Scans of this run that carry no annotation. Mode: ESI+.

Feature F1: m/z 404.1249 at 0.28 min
peak_mz:
131.062,135.002,188.072,191.078,193.100,210.064,245.089,246.093,251.134,255.073,255.113,256.079,272.098,277.093,326.145,327.147,330.109,404.126
Abundance:
10,7,13,17,13,8,16,7,8,15,10,10,20,17,100,35,9,16

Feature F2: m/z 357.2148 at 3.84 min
peak_mz:
81.066,99.040,123.113,132.984,140.141,143.093,145.043,159.063,168.084,176.094,184.130,202.107,216.122,229.151,245.149,247.158,250.151,283.153
Abundance:
14,15,25,14,16,57,18,22,15,13,28,48,100,14,17,15,14,17

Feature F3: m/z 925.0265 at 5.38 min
peak_mz:
134.020,136.964,257.940,357.021,441.756,480.914,570.079,628.852,708.997,759.122,769.636,773.026,797.357,920.227,921.893,921.935,922.010,923.012
Abundance:
10,10,8,11,10,8,9,8,9,11,9,11,9,9,8,12,100,21

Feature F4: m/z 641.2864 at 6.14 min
peak_mz:
119.086,166.042,175.048,229.096,233.074,242.069,263.093,294.122,300.112,301.120,367.151,368.154,369.134,375.940,434.183,434.681,437.194,438.198
Abundance:
26,24,14,13,24,13,14,14,100,15,42,13,12,12,40,32,24,13

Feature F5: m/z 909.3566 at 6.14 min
peak_mz:
437.194,437.258,438.197,438.273,439.203,453.154,489.137,490.138,491.131,493.128,495.153,496.156,497.145,499.165
Abundance:
100,4,28,3,3,4,4,6,11,5,15,4,7,17

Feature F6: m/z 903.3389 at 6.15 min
peak_mz:
171.071,233.137,313.161,421.854,437.191,439.273,471.168,471.288,476.742,489.136,490.135,490.201,491.131,492.132,495.151,507.137,527.311,782.499
Abundance:
9,10,7,9,14,7,13,9,7,100,16,7,31,14,8,14,8,7

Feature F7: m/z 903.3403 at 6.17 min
peak_mz:
140.061,160.199,164.145,270.205,415.207,424.062,433.869,437.189,453.155,471.176,472.162,476.720,489.136,490.138,490.187,491.131,507.137,867.354
Abundance:
11,11,15,12,15,11,11,26,12,15,13,12,100,30,22,41,21,13

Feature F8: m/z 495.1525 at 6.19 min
peak_mz:
84.077,124.991,135.076,184.070,202.112,219.018,231.020,255.920,276.922,303.115,323.186,347.125,365.089,426.161,437.193,438.198,438.944,439.201
Abundance:
10,11,12,14,13,12,14,20,15,14,11,16,15,13,100,41,13,13

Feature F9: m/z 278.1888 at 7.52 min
peak_mz:
79.051,80.022,91.056,105.069,107.068,112.110,117.077,121.026,128.063,148.887,149.022,150.028,155.095,189.072,191.007,196.087,218.107,222.240
Abundance:
14,13,13,17,12,17,10,28,12,10,100,15,11,9,9,14,11,8

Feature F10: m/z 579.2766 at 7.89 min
peak_mz:
101.074,107.969,176.876,186.120,203.151,215.900,291.157,296.980,412.787,438.208,481.233,523.002,561.246,561.275,575.422,575.760,576.417,579.275
Abundance:
18,13,12,12,13,12,11,11,11,10,10,10,12,29,11,12,32,100

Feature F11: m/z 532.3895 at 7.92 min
peak_mz:
82.944,112.112,209.101,261.065,265.264,295.098,298.825,319.917,328.118,333.085,333.851,371.192,404.416,406.153,412.346,420.198,481.437,532.385
Abundance:
52,59,45,33,48,33,33,38,47,48,34,55,40,32,61,36,41,100

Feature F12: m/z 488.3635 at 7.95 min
peak_mz:
127.039,165.112,195.967,204.152,222.946,245.059,261.152,263.225,270.071,274.009,279.246,281.129,344.301,355.246,481.702,485.362,486.571,488.363
Abundance:
27,40,30,29,22,19,21,24,25,30,19,22,22,19,18,18,22,100

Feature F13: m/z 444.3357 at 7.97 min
peak_mz:
125.106,134.998,149.132,176.073,184.076,186.913,196.862,199.108,224.924,225.130,289.971,305.092,334.905,337.796,370.373,411.479,437.912,444.339
Abundance:
18,22,22,22,16,17,20,19,22,19,19,18,18,17,20,22,27,100

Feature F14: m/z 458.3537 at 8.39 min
peak_mz:
102.119,151.002,164.928,210.186,213.208,233.079,259.132,261.136,264.274,308.085,310.259,319.057,328.968,404.456,419.343,431.987,437.978,458.355
Abundance:
13,16,11,11,13,12,26,14,11,10,20,10,10,10,17,12,14,100

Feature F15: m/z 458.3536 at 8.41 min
peak_mz:
90.986,135.118,144.825,184.070,196.861,250.155,255.122,266.026,286.061,321.031,322.907,327.866,395.001,412.100,423.109,440.382,455.397,458.356
Abundance:
14,22,22,14,14,23,14,15,19,15,18,19,14,19,25,15,14,100

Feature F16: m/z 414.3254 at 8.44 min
peak_mz:
101.025,140.111,168.032,178.036,184.070,198.247,202.134,218.927,243.069,314.196,322.264,341.187,356.247,357.794,382.366,414.325
Abundance:
46,19,23,22,84,31,34,34,20,14,29,37,25,20,21,100

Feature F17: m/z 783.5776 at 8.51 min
peak_mz:
86.094,124.014,134.020,146.980,150.978,184.073,195.000,209.084,227.123,264.934,265.253,265.290,303.185,452.922,504.358,505.466,577.501,783.579
Abundance:
13,12,15,42,15,100,13,12,13,15,12,14,15,13,14,16,15,14

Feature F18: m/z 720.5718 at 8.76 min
peak_mz:
82.940,123.133,126.053,137.131,155.828,180.188,184.072,185.076,242.845,266.252,292.212,313.291,339.295,575.496,577.518,578.521,605.543,606.561
Abundance:
11,11,12,11,12,13,100,19,13,13,11,11,12,11,56,12,13,16

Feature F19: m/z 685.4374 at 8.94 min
peak_mz:
99.112,184.081,195.016,309.202,310.325,322.139,340.244,496.259,496.992,497.272,526.882,551.325,551.409,554.096,608.414,666.622,667.503,685.437
Abundance:
10,10,15,10,14,10,10,11,11,10,10,10,10,9,10,11,10,100

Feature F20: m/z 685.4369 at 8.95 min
peak_mz:
169.046,210.224,241.179,271.226,349.938,357.844,371.219,402.153,415.266,419.189,459.219,482.450,496.320,552.316,569.390,609.387,665.445,685.436
Abundance:
8,10,9,9,10,10,11,10,10,9,10,11,9,8,8,9,9,100

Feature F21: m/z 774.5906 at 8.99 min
peak_mz:
87.040,111.112,184.070,185.079,207.216,242.849,254.059,282.838,339.292,381.826,384.780,478.366,508.353,603.531,631.566,632.566,769.552,772.600
Abundance:
13,22,100,21,13,13,12,12,13,13,11,13,13,18,11,22,11,11

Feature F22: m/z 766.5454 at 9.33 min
peak_mz:
79.049,101.069,107.084,142.951,164.006,176.062,184.072,185.072,186.077,187.871,191.999,206.890,380.215,478.319,577.524,606.538,626.371,627.533
Abundance:
14,71,16,15,26,15,100,15,14,15,15,15,15,15,22,19,20,17

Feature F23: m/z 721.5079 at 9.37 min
peak_mz:
80.943,109.099,166.056,168.143,184.073,247.111,361.274,364.288,502.196,527.188,577.519,578.008,578.522,604.532,605.544,606.544,625.506,685.445
Abundance:
13,13,13,12,100,12,14,17,13,14,39,14,33,13,14,34,12,13

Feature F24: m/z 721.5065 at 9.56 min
peak_mz:
124.083,173.011,174.126,183.943,184.073,184.110,188.100,265.253,397.351,397.379,482.877,577.521,578.521,579.539,603.530,605.549,606.545,685.438
Abundance:
15,16,15,16,100,14,19,29,14,15,17,43,29,27,15,46,18,20

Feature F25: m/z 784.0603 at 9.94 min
peak_mz:
115.081,117.089,124.083,173.113,175.131,184.072,198.959,229.141,233.173,244.161,258.170,291.082,331.251,426.756,447.233,600.441,616.485,723.485
Abundance:
10,13,18,9,20,100,8,9,9,12,11,9,9,9,10,9,9,14

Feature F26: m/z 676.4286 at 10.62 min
peak_mz:
119.077,133.081,147.088,159.114,190.019,200.004,231.126,241.046,280.271,281.247,295.891,340.950,394.394,508.444,515.515,571.556,605.543,676.428
Abundance:
14,12,11,10,10,10,13,12,17,12,11,12,10,10,12,10,15,100

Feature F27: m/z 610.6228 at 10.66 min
peak_mz:
87.047,132.984,135.118,176.067,206.114,260.164,281.296,282.279,283.276,299.308,299.348,310.312,327.339,327.871,328.335,521.593,565.562,566.561
Abundance:
18,20,15,17,15,19,29,65,24,40,16,100,32,16,25,16,35,18

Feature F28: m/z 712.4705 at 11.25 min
peak_mz:
117.085,151.112,151.137,165.091,166.100,193.158,194.164,195.168,251.038,307.101,308.113,363.171,364.180,385.178,419.234,475.298,476.289,497.278
Abundance:
12,34,13,32,14,66,19,14,13,13,19,100,34,12,43,41,18,29

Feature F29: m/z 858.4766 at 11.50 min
peak_mz:
104.014,119.082,161.017,208.896,226.957,248.073,263.120,361.166,396.213,413.209,415.210,416.208,427.248,428.252,429.256,557.266,573.299,574.305
Abundance:
18,72,15,16,26,15,15,17,16,26,22,17,100,57,19,20,46,34

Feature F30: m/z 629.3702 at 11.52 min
peak_mz:
133.089,158.968,162.996,163.054,176.070,187.127,206.896,244.847,287.147,300.080,341.374,349.302,396.380,398.036,447.283,496.270,497.271,629.369
Abundance:
19,12,13,14,12,18,13,16,12,12,17,13,19,14,17,13,12,100

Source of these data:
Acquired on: maXis
Run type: blank
Study: 3D WinCF Tubes
Repository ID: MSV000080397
